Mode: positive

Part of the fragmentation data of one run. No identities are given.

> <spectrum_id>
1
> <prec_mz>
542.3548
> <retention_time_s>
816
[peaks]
95.097[800]
104.107[9999]
105.111[722]
109.099[1211]
130.048[1152]
132.102[1582]
135.124[664]
146.985[1054]
209.135[683]
337.273[1093]
340.164[664]
355.864[625]
393.013[605]
458.809[703]
472.957[644]
475.791[761]
480.984[664]
483.250[5000]
484.252[1582]
501.884[683]
508.925[625]
511.882[625]

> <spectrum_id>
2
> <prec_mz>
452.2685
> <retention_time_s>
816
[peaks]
86.104[961]
98.985[2355]
104.106[2841]
122.105[460]
125.001[1476]
153.112[433]
184.073[9999]
184.936[447]
185.074[1231]
185.087[596]
217.029[568]
233.042[433]
300.982[501]
313.251[758]
313.279[974]
320.921[717]
327.907[460]
349.945[528]
424.820[460]
430.814[447]
434.229[934]
440.802[731]

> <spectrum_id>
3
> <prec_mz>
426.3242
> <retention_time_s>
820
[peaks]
94.070[2273]
126.135[2348]
132.979[2348]
133.106[2500]
271.157[2727]
289.863[2500]
296.326[2878]
300.814[4621]
300.966[2424]
304.816[2954]
314.291[2575]
320.860[2424]
324.104[2575]
328.326[9999]
332.128[2500]
352.818[2802]
361.819[3484]
381.213[2727]
393.241[2727]
403.932[2424]
408.290[2575]
424.148[2348]

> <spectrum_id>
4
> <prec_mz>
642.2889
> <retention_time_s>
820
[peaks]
104.102[6151]
132.986[6151]
167.030[6151]
167.995[5962]
218.160[6537]
224.120[5768]
229.007[6344]
261.109[7113]
288.979[9999]
288.995[8655]
337.796[6151]
351.993[5768]
362.917[9033]
458.134[5768]
471.151[5768]
471.733[6730]
497.220[6924]
513.012[5768]
514.577[5962]
540.787[5962]
542.222[6924]
558.882[7306]

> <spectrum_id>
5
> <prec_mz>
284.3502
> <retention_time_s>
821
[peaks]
142.078[1534]
148.963[2667]
208.890[2100]
228.895[4267]
233.901[5232]
236.878[1700]
238.880[1766]
238.884[2500]
251.913[6168]
252.911[1534]
253.912[2633]
256.890[7133]
256.912[2900]
258.887[2033]
259.894[3033]
261.895[6498]
261.909[2800]
262.900[1667]
267.898[1966]
269.918[3133]
279.906[9999]
280.913[3232]

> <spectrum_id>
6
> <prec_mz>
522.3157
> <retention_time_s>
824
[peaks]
79.055[163]
86.098[220]
88.037[196]
95.085[424]
104.106[295]
104.122[174]
161.132[163]
184.074[2301]
260.054[325]
264.247[176]
337.230[190]
337.243[209]
337.276[9999]
337.343[207]
337.360[209]
338.278[2042]
339.276[171]
350.266[209]
350.290[212]
450.752[171]
502.330[231]
520.340[2171]

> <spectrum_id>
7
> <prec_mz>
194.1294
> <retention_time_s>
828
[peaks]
79.056[879]
86.947[440]
90.951[410]
90.969[469]
91.056[469]
92.905[410]
94.898[454]
105.071[2478]
106.075[704]
107.049[2932]
107.059[894]
108.053[484]
108.068[454]
109.921[425]
133.066[2068]
135.045[9999]
135.074[572]
149.960[601]
151.941[425]
154.976[425]
168.959[513]
192.139[1656]

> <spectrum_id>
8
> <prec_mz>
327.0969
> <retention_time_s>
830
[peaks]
105.034[1257]
115.964[1918]
152.061[9999]
153.067[2359]
155.046[1447]
168.058[1887]
168.088[1666]
219.878[1666]
223.071[1761]
228.092[1980]
228.890[3900]
230.890[2232]
233.038[3803]
233.900[2106]
234.044[1415]
251.036[1352]
261.897[3585]
261.912[1541]
263.887[2547]
279.907[2893]
280.912[1541]
285.093[1289]

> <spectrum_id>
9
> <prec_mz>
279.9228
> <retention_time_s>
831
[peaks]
74.937[1633]
123.000[1585]
149.024[5645]
154.083[1585]
171.035[4506]
178.078[1683]
183.032[3466]
184.043[2920]
184.928[2030]
190.059[1931]
194.100[1733]
209.152[1633]
217.923[1931]
219.057[9999]
233.893[1633]
235.877[2773]
236.883[2278]
237.893[2278]
237.916[1733]
251.949[1535]
255.884[1535]
278.116[1585]

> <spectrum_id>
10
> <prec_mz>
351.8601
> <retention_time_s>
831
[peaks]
89.065[2108]
172.996[2590]
174.987[1927]
194.911[1927]
203.067[2289]
217.884[3374]
219.889[1927]
220.892[3432]
227.987[2409]
228.879[1927]
228.889[2048]
233.895[3493]
239.020[2289]
242.986[2108]
278.261[1988]
286.881[9999]
286.915[2409]
286.940[2469]
288.880[2771]
290.891[2710]
328.908[2108]
330.930[1988]

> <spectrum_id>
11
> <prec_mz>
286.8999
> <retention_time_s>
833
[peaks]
150.959[2157]
230.903[2627]
233.904[4353]
235.893[6196]
238.883[4707]
240.870[2313]
246.899[2118]
246.910[2744]
248.894[3020]
251.910[9999]
253.911[6078]
256.892[4824]
256.904[4470]
258.888[7060]
261.893[2705]
263.891[4235]
269.923[4353]
279.889[2588]
279.905[3921]
281.905[2903]
284.330[7255]
285.336[4314]

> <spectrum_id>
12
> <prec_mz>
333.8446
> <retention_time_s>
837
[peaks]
167.890[3840]
169.883[2053]
200.879[2232]
202.901[1697]
215.757[2903]
217.881[3125]
219.878[3347]
220.878[2187]
220.898[2812]
221.889[1786]
222.891[1964]
225.035[1697]
228.875[2455]
235.896[3615]
273.875[1875]
285.902[2232]
286.886[9999]
287.875[2678]
287.895[4284]
288.888[7768]
290.881[3706]
306.888[2187]

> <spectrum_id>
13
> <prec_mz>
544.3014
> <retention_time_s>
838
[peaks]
109.103[2947]
147.133[1737]
178.064[1631]
178.119[2526]
184.983[1684]
195.004[2789]
200.970[2368]
207.997[5263]
209.899[2000]
211.021[1684]
221.144[1684]
226.081[1631]
246.045[1684]
337.265[3105]
350.232[1737]
439.220[6631]
446.784[2158]
457.231[9999]
458.230[2316]
458.244[2210]
521.773[1684]
526.275[2473]

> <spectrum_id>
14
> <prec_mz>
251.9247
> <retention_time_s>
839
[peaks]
85.969[2844]
91.053[4587]
92.948[5229]
105.071[9999]
115.963[2477]
127.053[2568]
129.066[2568]
130.072[2568]
133.932[2568]
145.064[5043]
146.074[2661]
147.957[4221]
155.084[2568]
179.087[2568]
195.149[2661]
199.875[2568]
202.903[2751]
204.930[2751]
208.117[2568]
209.128[2568]
247.963[2661]
248.909[2568]

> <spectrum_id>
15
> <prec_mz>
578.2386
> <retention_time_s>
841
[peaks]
104.103[920]
157.016[696]
169.019[630]
183.037[723]
206.055[710]
207.069[893]
228.942[1103]
235.077[618]
239.138[828]
240.091[630]
249.121[552]
270.949[933]
294.167[710]
306.997[618]
334.157[710]
335.027[736]
473.156[9999]
473.208[552]
474.141[670]
474.164[2261]
475.157[3403]
535.854[552]

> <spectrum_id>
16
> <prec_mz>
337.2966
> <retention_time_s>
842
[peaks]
106.064[2400]
109.103[2800]
111.083[2639]
114.113[2320]
129.068[2400]
131.966[2320]
140.092[2639]
151.031[2400]
168.945[2959]
177.012[2800]
207.180[2561]
219.896[3359]
233.879[3359]
233.984[2719]
260.885[2561]
261.039[2639]
276.869[2400]
279.896[2400]
285.222[2719]
288.879[9999]
291.900[2561]
294.922[3601]

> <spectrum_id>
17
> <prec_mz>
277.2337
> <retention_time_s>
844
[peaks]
107.090[2807]
116.982[2106]
125.039[1988]
129.070[2456]
147.994[1813]
148.969[1754]
149.023[3156]
149.130[1930]
171.032[4094]
173.048[1930]
204.978[1813]
213.881[3332]
219.059[9999]
230.899[2164]
233.906[2456]
251.913[9062]
252.909[4211]
252.918[2807]
253.905[1813]
255.906[2925]
269.922[2514]
271.881[3156]

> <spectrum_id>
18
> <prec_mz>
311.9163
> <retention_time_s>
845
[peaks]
84.062[3784]
121.867[3784]
131.085[4865]
133.087[7294]
133.971[3784]
144.942[5268]
172.992[3784]
175.005[4189]
219.883[9999]
220.876[6757]
224.989[4729]
228.945[4055]
230.897[4460]
248.886[7162]
250.934[4323]
252.995[5000]
258.858[3918]
265.034[7294]
277.159[4189]
288.897[4594]
288.913[4189]
290.866[5810]

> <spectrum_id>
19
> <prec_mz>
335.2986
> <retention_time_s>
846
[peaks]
133.088[4177]
133.976[5273]
169.884[3903]
201.878[3081]
204.888[3220]
211.152[2944]
217.890[7123]
220.898[4453]
222.909[2397]
228.884[2192]
241.866[2329]
243.937[2261]
251.911[4658]
252.927[2466]
276.884[2261]
286.866[2944]
286.883[9999]
288.879[9862]
290.878[2466]
290.904[3835]
290.946[2261]
308.909[3698]

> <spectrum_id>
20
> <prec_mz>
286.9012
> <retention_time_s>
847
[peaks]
118.968[2658]
133.973[2824]
228.893[4519]
230.890[4087]
233.902[4851]
235.903[4118]
238.879[4152]
251.913[9999]
252.913[3257]
253.904[2392]
253.914[3257]
256.891[8373]
258.882[4650]
258.909[2325]
262.896[2856]
263.885[3686]
263.897[3589]
269.926[4353]
279.905[8671]
281.901[2990]
284.333[4650]
285.339[3056]

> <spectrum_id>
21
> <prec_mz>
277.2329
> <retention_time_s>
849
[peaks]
95.002[3576]
105.070[2627]
119.083[2700]
122.999[2481]
128.059[3139]
128.066[3139]
145.117[2481]
149.024[8246]
157.104[2481]
173.044[6132]
173.053[4087]
183.037[5766]
201.049[9198]
208.914[3796]
209.902[8612]
218.008[3430]
219.056[9999]
233.906[3503]
251.221[2700]
251.909[6059]
252.905[3357]
269.914[4816]

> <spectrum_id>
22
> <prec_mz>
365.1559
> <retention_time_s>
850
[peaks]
84.946[5599]
99.117[5200]
129.983[6800]
143.122[6000]
154.966[6000]
165.981[5398]
218.900[9999]
243.106[7001]
244.889[5599]
251.145[6198]
251.913[5398]
255.896[5599]
268.226[5398]
274.937[6398]
303.839[5398]
311.829[5799]
318.124[6198]
328.806[5398]
328.933[5398]
342.931[6000]
343.938[5599]
348.833[9196]

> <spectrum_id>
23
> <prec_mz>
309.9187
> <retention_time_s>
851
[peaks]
95.055[2932]
133.110[2500]
171.122[2673]
174.089[2500]
217.923[3103]
218.896[4914]
220.889[4397]
227.227[2844]
227.901[2844]
228.888[5346]
230.864[2844]
237.109[4397]
245.899[2844]
258.864[4052]
258.904[3017]
262.886[3620]
276.872[9999]
277.238[2673]
282.903[2759]
286.880[3188]
288.883[7153]
293.175[4655]

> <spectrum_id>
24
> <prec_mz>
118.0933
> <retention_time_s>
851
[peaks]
92.069[7915]
99.117[5831]
115.968[9999]

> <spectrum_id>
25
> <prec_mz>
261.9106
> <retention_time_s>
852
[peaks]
113.062[2481]
116.971[4467]
117.960[3618]
118.086[4184]
133.977[3689]
189.131[2481]
209.000[2766]
209.896[3689]
209.908[2978]
211.892[3545]
211.896[4821]
223.012[2411]
228.931[2766]
235.899[9999]
238.881[3332]
244.928[2553]
249.913[2978]
251.920[3972]
255.955[3261]
256.890[4043]
258.891[3403]
258.910[3049]

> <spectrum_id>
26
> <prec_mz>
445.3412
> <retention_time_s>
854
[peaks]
95.086[4802]
105.071[4211]
109.101[3222]
119.967[2500]
129.054[3947]
147.066[3750]
165.079[4145]
214.985[3486]
216.985[4802]
217.199[3288]
224.127[2302]
225.913[2632]
237.999[2763]
245.225[5195]
249.929[2829]
263.240[9999]
315.181[4868]
317.826[3684]
331.181[2961]
383.257[2302]
409.293[5327]
409.307[7436]

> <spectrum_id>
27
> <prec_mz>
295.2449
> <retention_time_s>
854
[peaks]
85.064[2661]
115.963[6786]
116.972[2934]
128.080[2844]
147.118[3303]
152.987[2934]
155.970[3393]
156.003[2844]
221.914[2934]
228.887[2661]
230.872[6879]
231.954[2844]
233.895[2844]
247.973[4770]
249.961[2844]
251.905[9999]
265.910[3210]
265.982[2661]
270.976[2661]
273.986[2844]
274.929[2661]
277.213[6786]

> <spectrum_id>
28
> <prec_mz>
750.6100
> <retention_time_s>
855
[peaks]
104.107[8002]
118.096[7498]
149.134[8249]
157.092[9999]
194.130[7498]
222.099[9248]
249.223[8002]
299.730[8249]
347.031[8748]
369.070[7750]
370.906[8002]
474.903[7251]
544.095[8748]
587.725[8002]
590.709[8502]
619.876[7498]
647.106[7750]
652.641[7750]
668.703[7498]
669.609[7498]

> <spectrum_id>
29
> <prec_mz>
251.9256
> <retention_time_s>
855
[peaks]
109.100[2602]
110.053[2846]
113.093[1950]
115.965[9999]
123.043[1950]
133.992[2276]
134.010[2927]
135.970[2032]
154.981[2032]
168.074[2032]
180.964[2032]
185.974[2114]
189.068[2276]
193.090[2114]
200.055[2763]
204.980[2439]
214.914[2927]
227.999[3252]
230.176[2195]
230.906[2276]
233.145[2602]
234.090[2519]

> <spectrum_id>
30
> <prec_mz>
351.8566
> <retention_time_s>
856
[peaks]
103.074[2749]
129.986[2749]
165.097[2900]
169.885[2976]
170.109[2595]
174.093[3130]
199.876[3664]
220.180[2671]
222.904[4504]
226.902[2671]
239.013[2519]
246.882[2519]
253.902[2749]
262.890[2595]
271.203[2595]
284.873[2595]
286.885[9999]
288.880[8017]
288.916[3205]
290.881[4045]
294.909[3130]
328.920[3664]

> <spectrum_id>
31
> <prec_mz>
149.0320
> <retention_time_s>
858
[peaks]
84.049[2697]
91.054[2539]
93.035[1666]
94.903[2142]
106.950[1983]
108.901[1587]
109.955[1666]
116.977[4126]
116.989[2301]
118.968[1349]
118.976[1428]
119.004[1428]
119.014[1269]
120.965[1111]
121.029[4365]
122.029[1904]
123.964[9999]
132.101[2380]
132.975[1983]
135.986[1825]
137.968[1587]

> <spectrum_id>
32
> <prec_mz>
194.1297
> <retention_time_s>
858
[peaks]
85.075[826]
89.040[720]
91.055[746]
92.900[1413]
95.049[746]
103.052[800]
103.965[693]
105.029[906]
105.071[3227]
107.051[4533]
108.052[666]
109.958[666]
110.912[720]
119.060[773]
133.064[6664]
134.067[746]
134.085[666]
135.047[9999]
137.043[880]
148.969[826]
151.940[1200]
192.136[1493]

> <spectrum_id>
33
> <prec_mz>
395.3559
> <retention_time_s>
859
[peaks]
97.102[1767]
115.967[2374]
125.136[6210]
133.976[4697]
172.037[2070]
195.128[2575]
218.900[2070]
230.168[2981]
233.899[5200]
271.247[2676]
325.842[2424]
330.824[2171]
347.889[3635]
347.901[4443]
348.888[3132]
349.884[3383]
349.916[1869]
351.839[9999]
351.857[4948]
369.850[2374]
377.326[3383]
389.833[2727]

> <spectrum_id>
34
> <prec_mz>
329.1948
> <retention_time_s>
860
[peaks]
94.945[4240]
99.062[2320]
131.043[2400]
161.098[3359]
169.885[2320]
174.873[2561]
183.179[2240]
186.114[2320]
191.049[2240]
224.879[2400]
251.857[3039]
252.051[2480]
253.905[4399]
255.910[5839]
267.900[2639]
276.883[4719]
279.194[2639]
280.906[3679]
281.902[9999]
283.204[2320]
302.873[2561]
326.843[2320]

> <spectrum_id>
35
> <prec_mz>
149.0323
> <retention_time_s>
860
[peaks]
71.977[108]
91.906[171]
93.034[506]
108.021[347]
109.077[171]
111.045[955]
112.046[250]
116.973[245]
117.951[102]
117.961[108]
117.976[131]
121.029[9999]
121.040[4804]
122.034[1336]
122.044[449]
123.036[131]
123.964[313]
133.071[182]
139.038[176]

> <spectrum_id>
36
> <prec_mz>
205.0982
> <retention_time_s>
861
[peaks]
93.055[445]
95.012[569]
111.045[463]
112.955[392]
118.971[943]
119.968[427]
121.018[1014]
121.029[1957]
126.087[641]
133.976[1618]
134.947[409]
134.963[392]
135.990[569]
137.049[480]
149.024[9999]
150.027[2544]
151.988[659]
153.982[445]
155.997[373]
167.032[836]
176.017[569]
190.048[623]

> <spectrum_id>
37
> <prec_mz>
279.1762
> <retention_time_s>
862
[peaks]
121.029[1088]
149.024[9999]
150.027[1119]
151.029[103]
167.035[619]
209.082[135]

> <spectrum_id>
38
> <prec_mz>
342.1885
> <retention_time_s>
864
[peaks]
113.062[572]
119.992[706]
128.110[592]
148.958[744]
163.075[706]
177.128[992]
189.167[572]
229.900[592]
240.236[592]
241.098[649]
254.248[649]
259.908[592]
277.904[1050]
278.908[630]
279.909[859]
280.885[897]
295.244[572]
300.845[592]
301.123[630]
301.144[9999]
301.179[916]
302.149[744]

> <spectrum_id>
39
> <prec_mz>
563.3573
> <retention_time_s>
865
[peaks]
89.056[654]
173.042[1096]
191.051[1711]
247.117[2135]
259.097[673]
283.034[654]
284.757[712]
285.172[2153]
301.143[2038]
302.176[865]
302.188[904]
303.182[9999]
303.235[769]
304.183[2250]
327.813[673]
336.259[692]
376.918[673]
406.748[807]
415.716[750]
448.762[673]
514.681[673]
517.167[712]

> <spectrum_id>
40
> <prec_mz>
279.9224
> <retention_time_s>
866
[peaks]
121.030[1258]
121.040[311]
122.032[148]
149.024[9999]
149.047[532]
150.027[1041]
151.031[118]
167.035[415]
190.055[108]
209.084[166]
219.064[237]

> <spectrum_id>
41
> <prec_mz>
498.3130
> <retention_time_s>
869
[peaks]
88.041[966]
106.053[677]
155.008[884]
173.024[966]
199.135[446]
239.239[821]
257.252[339]
260.060[364]
269.903[339]
313.276[9999]
313.326[307]
314.279[1606]
315.286[289]
326.272[1273]
327.278[577]
393.242[3349]
393.286[295]
394.246[627]
411.739[289]
480.290[452]
495.570[314]
496.243[314]

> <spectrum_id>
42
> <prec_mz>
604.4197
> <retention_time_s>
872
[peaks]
87.044[685]
121.065[253]
161.061[231]
161.095[291]
163.076[2071]
164.080[377]
177.129[9999]
177.161[398]
178.132[1557]
207.103[3405]
208.104[625]
217.113[295]
219.138[1245]
219.155[385]
263.167[5317]
264.170[1091]
475.243[1639]
475.264[321]
476.221[257]
476.245[321]
531.302[1942]
532.305[222]

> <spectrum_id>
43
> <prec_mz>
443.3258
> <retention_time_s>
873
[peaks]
114.956[5451]
153.990[5090]
171.940[6362]
182.090[8361]
209.146[5090]
227.135[5270]
237.001[5997]
237.996[5636]
299.129[5270]
317.834[5270]
319.849[5636]
320.841[5270]
323.835[7089]
348.831[8541]
355.110[5451]
363.222[5816]
375.867[6723]
382.818[8361]
385.929[5997]
394.736[5636]
401.794[9999]
402.127[5816]

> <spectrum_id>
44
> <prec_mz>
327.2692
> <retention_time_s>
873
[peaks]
157.020[2302]
190.183[2500]
228.901[6313]
230.887[3156]
233.892[4472]
233.903[4538]
235.909[3093]
240.874[3093]
243.883[3156]
244.896[2697]
248.895[4343]
251.910[4538]
251.916[5131]
253.904[5000]
256.897[3552]
261.898[7304]
263.892[7436]
269.916[3552]
279.909[9999]
281.909[6840]
283.898[4472]
302.964[2434]

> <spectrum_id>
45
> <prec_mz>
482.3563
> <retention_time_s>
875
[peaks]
137.088[585]
143.067[638]
145.064[603]
196.022[550]
219.887[674]
281.988[620]
283.180[1383]
295.352[550]
329.828[674]
331.013[567]
341.288[1064]
341.309[9999]
341.345[762]
342.310[1932]
342.370[1011]
369.895[585]
418.032[567]
421.275[1011]
441.119[620]
464.309[1489]
465.377[620]
465.426[745]

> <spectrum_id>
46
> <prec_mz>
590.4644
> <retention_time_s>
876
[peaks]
122.064[2431]
133.085[4487]
159.104[1822]
177.120[3551]
192.153[1543]
195.005[1869]
209.912[1729]
221.123[1636]
225.167[2010]
232.930[1636]
235.901[1682]
247.209[5187]
257.087[1543]
291.227[4532]
295.193[2477]
301.142[2290]
315.151[1636]
423.312[2618]
447.250[1729]
567.954[1776]
573.405[9999]
574.400[4674]

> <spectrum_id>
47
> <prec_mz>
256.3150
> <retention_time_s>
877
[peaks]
74.936[1618]
89.056[1907]
128.053[1792]
133.977[2370]
135.981[1849]
149.959[1733]
152.972[1676]
171.114[1676]
171.940[1792]
180.010[2080]
198.913[1618]
199.002[1676]
203.879[1618]
221.873[1792]
221.898[1733]
228.882[2023]
233.905[4103]
246.002[1676]
246.906[1965]
251.911[9999]
251.930[1907]
253.890[2600]

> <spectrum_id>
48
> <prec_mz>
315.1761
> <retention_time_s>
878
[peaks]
91.035[3689]
95.048[4165]
133.977[8329]
137.975[3453]
179.185[3689]
193.791[4404]
201.002[3928]
204.904[3809]
209.870[3809]
213.123[3573]
232.890[3689]
237.173[3689]
245.096[3809]
255.216[3689]
259.104[3689]
269.882[7857]
273.897[4284]
275.932[3689]
275.958[4404]
299.213[3573]
299.258[4760]
315.180[9999]

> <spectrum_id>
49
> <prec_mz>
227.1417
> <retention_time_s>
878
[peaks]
79.065[2066]
81.068[3999]
98.106[2066]
103.948[1999]
114.955[9999]
115.963[2066]
116.973[3066]
117.979[5864]
118.967[2333]
118.971[3733]
118.973[2199]
132.968[6000]
132.977[3601]
133.978[2800]
134.962[7133]
148.963[3332]
161.972[3266]
161.984[2199]
166.058[5932]
179.986[3401]
184.990[3266]
193.124[2400]

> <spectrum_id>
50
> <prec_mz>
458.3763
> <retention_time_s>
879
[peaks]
89.058[1101]
121.065[1451]
133.087[2115]
133.102[751]
165.089[1214]
209.113[1415]
227.133[538]
247.210[939]
271.154[563]
291.233[1627]
292.235[738]
315.184[9999]
315.240[826]
316.161[676]
316.189[1202]
333.170[626]
335.842[588]
382.737[726]
424.126[626]
432.750[701]
441.321[2602]
442.325[726]

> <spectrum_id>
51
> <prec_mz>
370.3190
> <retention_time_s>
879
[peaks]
89.060[744]
89.067[485]
91.054[474]
93.069[958]
121.065[1950]
122.071[789]
133.087[756]
139.077[688]
165.093[5229]
165.127[620]
183.104[496]
209.123[981]
227.083[620]
227.130[9999]
227.173[699]
228.132[1082]
291.233[541]
327.071[462]
327.083[440]
334.282[845]
368.425[1262]
368.441[518]

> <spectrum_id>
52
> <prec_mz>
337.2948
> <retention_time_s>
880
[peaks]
105.067[2593]
148.988[2407]
151.094[3518]
152.149[2593]
162.901[2778]
167.087[2500]
181.024[2778]
182.033[2964]
183.023[2964]
213.199[2593]
219.882[2593]
223.905[2685]
228.870[2407]
235.166[2778]
242.886[2500]
243.246[2500]
276.877[2685]
277.914[2778]
288.882[9999]
303.233[2500]
306.888[3147]
326.935[2685]

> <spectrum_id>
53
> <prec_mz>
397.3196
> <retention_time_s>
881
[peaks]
115.965[3552]
116.969[2324]
121.067[1404]
132.998[1360]
133.976[4472]
225.028[1404]
257.095[1710]
260.903[1448]
315.087[1578]
333.833[1798]
334.825[2106]
338.807[1754]
349.890[3640]
351.842[9999]
352.240[1404]
353.832[2412]
362.091[1622]
369.828[1842]
369.847[2236]
371.868[1666]
379.890[1535]
395.378[1666]

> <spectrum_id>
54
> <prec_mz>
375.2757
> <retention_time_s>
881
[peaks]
115.968[9444]
125.137[8053]
135.031[8608]
135.133[8889]
154.974[7778]
160.071[8053]
180.890[8608]
202.017[9444]
220.875[7778]
220.889[9999]
222.144[8334]
230.897[8608]
234.153[8053]
254.978[8608]
302.208[8889]
310.875[8608]
324.873[8889]
328.279[8608]
336.939[8889]
350.900[8889]
354.874[8608]
356.875[8608]

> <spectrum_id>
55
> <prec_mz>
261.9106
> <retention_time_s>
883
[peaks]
79.952[2095]
113.060[2433]
118.088[2297]
132.960[1959]
149.985[2162]
162.979[2230]
192.933[2297]
193.911[2230]
198.933[2027]
201.893[2230]
209.904[6420]
211.016[2095]
228.896[2500]
231.016[2905]
231.893[3513]
233.902[6015]
238.889[3242]
248.916[2095]
249.864[2027]
251.910[9999]
253.908[2771]
257.891[3581]

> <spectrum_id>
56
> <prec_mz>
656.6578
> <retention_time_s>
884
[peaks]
103.088[1078]
140.069[2490]
184.075[1144]
191.143[1111]
237.949[1078]
264.277[4377]
265.270[1717]
266.264[1144]
266.277[1178]
282.277[9999]
282.311[1851]
283.287[1649]
300.293[2894]
301.306[1313]
435.118[1481]
609.992[1111]
620.607[1447]
638.606[4240]
638.613[6260]
638.620[3232]
639.616[2692]
656.664[1918]

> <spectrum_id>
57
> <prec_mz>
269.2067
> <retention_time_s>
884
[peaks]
81.069[1022]
123.066[887]
128.063[3791]
129.080[860]
141.068[1102]
141.957[941]
155.092[995]
159.085[995]
168.102[887]
168.969[941]
171.082[5512]
172.082[941]
183.077[968]
197.096[1236]
199.105[941]
213.131[9999]
213.147[1424]
214.134[4516]
214.147[1290]
226.135[2070]
227.146[8466]
241.983[1424]

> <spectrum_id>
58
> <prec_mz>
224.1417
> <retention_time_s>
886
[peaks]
84.934[1422]
91.056[7060]
93.071[7343]
102.948[1327]
103.052[1279]
121.064[1754]
132.967[4880]
143.958[1422]
148.958[1800]
148.977[1470]
149.023[1470]
153.996[1327]
155.975[3886]
161.967[1470]
163.087[1422]
165.047[5449]
165.056[9999]
167.083[1754]
177.959[4406]
200.973[2180]
211.900[1516]
216.984[1327]

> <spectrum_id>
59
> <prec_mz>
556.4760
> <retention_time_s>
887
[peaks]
89.059[1503]
197.087[590]
203.076[590]
225.897[608]
243.968[644]
251.908[626]
254.038[608]
283.184[590]
318.094[608]
331.905[662]
358.273[590]
362.263[590]
371.209[1377]
371.228[9999]
372.237[2898]
476.295[608]
484.037[626]
489.279[590]
495.049[644]
519.500[680]
523.305[715]
539.422[698]

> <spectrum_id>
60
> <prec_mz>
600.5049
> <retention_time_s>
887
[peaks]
118.081[1520]
140.071[2000]
178.158[1160]
221.139[1200]
237.003[1440]
238.895[1200]
244.894[1160]
249.085[1440]
256.190[1400]
262.112[1200]
266.172[1319]
307.940[1240]
338.283[2759]
387.087[1120]
415.255[9999]
416.272[1120]
428.282[1160]
434.320[1120]
458.763[1679]
540.022[1160]
583.428[1480]
598.249[1360]

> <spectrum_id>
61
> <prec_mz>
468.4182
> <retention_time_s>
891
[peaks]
146.104[820]
159.108[1000]
167.034[846]
177.059[897]
212.215[1205]
216.198[820]
219.885[871]
221.044[820]
228.206[974]
229.967[820]
230.160[1051]
239.154[1410]
267.272[846]
283.178[9999]
283.198[2435]
321.008[974]
342.092[846]
349.041[820]
420.723[1025]
452.371[1435]
453.398[820]
466.304[1025]

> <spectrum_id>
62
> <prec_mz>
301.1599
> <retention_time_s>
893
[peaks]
111.082[2636]
111.114[4650]
113.060[9999]
135.092[2325]
148.960[4108]
161.097[2325]
165.095[2248]
169.046[4187]
171.977[2480]
173.980[2636]
179.085[2325]
183.177[2558]
228.898[3798]
234.219[2403]
240.224[2325]
246.971[2325]
262.903[2480]
269.172[2480]
279.903[6742]
283.193[3952]
283.269[7441]
285.207[2325]

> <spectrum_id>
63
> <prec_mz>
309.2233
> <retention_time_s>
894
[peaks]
94.035[162]
121.028[1037]
121.040[400]
122.033[156]
123.045[182]
133.097[138]
148.990[141]
149.024[9999]
150.028[1839]
150.056[176]
167.033[629]
168.035[123]
181.059[112]
190.050[135]
209.078[141]
247.199[106]
